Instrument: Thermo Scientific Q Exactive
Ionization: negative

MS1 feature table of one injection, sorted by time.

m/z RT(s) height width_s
506.832 1057 6.9e4 7
330.881 1057 6.4e4 14
352.006 1057 5.8e4 16
272.947 1057 5.2e4 4
370.873 1057 5.0e4 10
334.896 1058 3.4e5 9
306.919 1058 2.1e5 11
206.950 1058 1.8e5 10
202.953 1058 1.1e5 9
177.983 1058 9.7e4 11
99.047 1058 7.2e4 6
342.896 1058 6.3e4 8
113.024 1058 6.0e4 13
378.886 1058 5.9e4 7
367.882 1058 5.6e4 8
284.962 1058 5.5e4 5
141.052 1058 3.7e4 10
180.926 1058 3.4e4 6
204.913 1058 1.1e5 12
320.914 1058 8.8e4 9
262.929 1058 7.7e4 10
198.937 1058 7.3e4 15
205.065 1058 6.6e4 5
80.012 1058 6.0e4 19
440.861 1058 4.4e4 6
393.941 1058 3.6e4 5
198.966 1059 1.7e5 16
142.074 1059 1.4e5 6
247.106 1059 1.1e5 6
254.961 1059 9.8e4 20
91.030 1059 8.6e4 3
205.064 1059 7.8e4 10
92.025 1059 7.8e4 5
220.919 1059 5.8e4 9
158.970 1059 4.9e4 16
160.962 1059 4.0e4 9
180.038 1059 3.9e4 4
240.973 1059 3.7e4 5
113.993 1059 3.7e4 6
97.000 1059 1.8e5 11
224.916 1059 1.6e5 21
244.906 1059 1.1e5 10
95.010 1059 9.2e4 6
310.878 1059 7.0e4 8
78.981 1059 6.4e4 6
179.049 1059 5.9e4 9
436.845 1059 4.6e4 9
200.945 1059 3.7e4 5
76.970 1060 3.4e5 3
272.922 1060 1.7e5 9
182.989 1060 1.4e5 15
278.932 1060 9.4e4 11
114.936 1060 4.7e4 31
204.878 1060 4.5e4 9
283.029 1060 4.4e4 8
138.999 1060 4.2e4 12
177.987 1060 3.8e4 14
98.975 1060 2.7e5 18
238.911 1060 6.6e4 25
114.980 1060 5.5e4 22
299.006 1061 6.8e4 10
154.940 1061 5.6e4 4
179.056 1061 4.1e4 6
134.973 1062 2.9e5 27
96.960 1062 2.2e5 9
78.936 1062 7.2e4 5
158.944 1062 6.4e4 21
143.999 1062 4.4e4 9
159.009 1063 5.5e4 26
98.974 1064 1.3e5 10
222.915 1064 7.5e4 6
145.052 1064 6.0e4 4
123.902 1064 4.4e4 18
97.000 1064 2.3e5 8
99.038 1064 1.8e5 8
95.010 1064 1.1e5 8
180.952 1064 6.5e4 23
256.996 1065 5.1e4 12
96.960 1067 1.8e5 3
118.952 1067 1.2e5 27
136.962 1067 7.3e4 29
214.940 1068 8.0e4 26
113.024 1068 5.0e4 4
179.050 1068 4.0e4 10
99.038 1069 1.3e5 10
155.065 1069 5.9e4 9
91.030 1069 4.5e4 7
96.985 1070 6.2e4 21
96.961 1073 1.6e5 4
367.047 1073 3.5e4 46
94.951 1074 9.6e4 7
365.052 1074 8.5e4 65
97.000 1076 2.7e5 8
78.981 1076 8.7e4 13
155.064 1076 6.6e4 33
96.985 1078 6.6e4 3
96.960 1079 1.9e5 8
98.974 1079 1.5e5 16
96.939 1081 2.7e5 3
96.961 1081 1.7e5 3
78.936 1081 8.9e4 8
154.940 1081 6.0e4 17
145.042 1082 1.9e5 9
291.055 1082 3.9e4 20
235.079 1082 7.0e4 19
185.091 1083 3.3e5 19
277.090 1083 9.1e4 18
333.066 1083 3.5e4 16
229.081 1083 1.7e5 18
309.105 1083 9.3e4 14
93.046 1083 7.6e4 22
96.985 1084 6.7e4 7
147.105 1084 4.0e4 18
141.071 1085 4.3e5 4
94.951 1085 1.1e5 8
239.040 1085 8.6e4 15
178.060 1085 3.1e5 20
230.076 1085 2.0e5 15
267.094 1085 1.3e5 15
91.030 1085 6.8e4 16
313.186 1086 8.6e4 15
347.061 1086 8.1e4 21
337.111 1086 5.3e4 17
301.051 1086 3.5e4 18
265.057 1086 3.7e5 20
271.082 1086 2.4e5 25
95.010 1086 1.3e5 9
369.042 1086 3.5e4 14
110.072 1086 3.4e4 27
243.075 1087 1.1e5 21
98.974 1088 1.7e5 22
257.087 1088 4.4e4 20
375.067 1088 4.2e4 21
256.111 1088 6.8e4 19
347.216 1088 3.6e4 16
174.101 1089 2.1e5 22
155.066 1089 1.2e5 18
341.192 1089 9.2e4 16
156.078 1089 3.3e5 24
132.086 1089 2.0e5 22
146.095 1089 1.6e5 19
173.033 1089 1.3e5 8
154.941 1089 4.8e4 8
293.064 1090 2.4e5 25
241.086 1090 1.1e5 31
385.016 1090 5.1e4 34
131.130 1090 5.1e4 13
140.964 1091 3.6e5 4
217.058 1091 6.2e4 25
91.030 1091 5.1e4 2
254.961 1091 3.6e4 7
173.031 1091 1.5e5 11
78.937 1091 9.3e4 11
131.035 1092 7.6e4 11
122.025 1092 4.2e4 62
96.985 1093 6.8e4 8
141.070 1094 3.4e5 6
97.000 1094 3.0e5 8
145.154 1094 2.1e5 7
96.960 1094 1.7e5 4
173.177 1094 1.4e5 7
95.010 1094 1.3e5 10
78.981 1094 9.5e4 10
131.131 1094 4.4e4 7
130.135 1094 3.5e4 18
145.043 1094 1.7e5 5
91.030 1095 5.6e4 4
186.125 1097 1.3e5 19
94.951 1098 1.2e5 9
141.070 1099 2.5e5 8
96.960 1100 1.8e5 9
96.985 1100 6.4e4 5
91.030 1102 7.4e4 6
96.939 1103 2.9e5 9
140.963 1103 2.5e5 11
145.042 1103 1.2e5 5
78.937 1104 9.2e4 10
96.939 1105 2.9e5 8
94.951 1105 1.3e5 5
173.032 1107 5.6e4 7
98.974 1109 1.4e5 4
78.937 1109 8.7e4 12
145.043 1109 8.5e4 5
154.941 1109 5.8e4 12
140.964 1109 2.1e5 5
278.001 1109 1.2e5 41
247.990 1109 5.5e4 30
91.030 1110 9.0e4 7
96.985 1111 6.9e4 5
96.960 1112 1.8e5 8
94.951 1112 1.2e5 10
97.000 1114 2.9e5 10
313.931 1114 1.7e5 26
95.010 1114 1.3e5 7
98.974 1114 1.6e5 14
97.000 1118 2.7e5 7
91.030 1118 9.0e4 7
96.985 1118 6.9e4 6
94.951 1119 1.3e5 9
154.940 1119 6.2e4 5
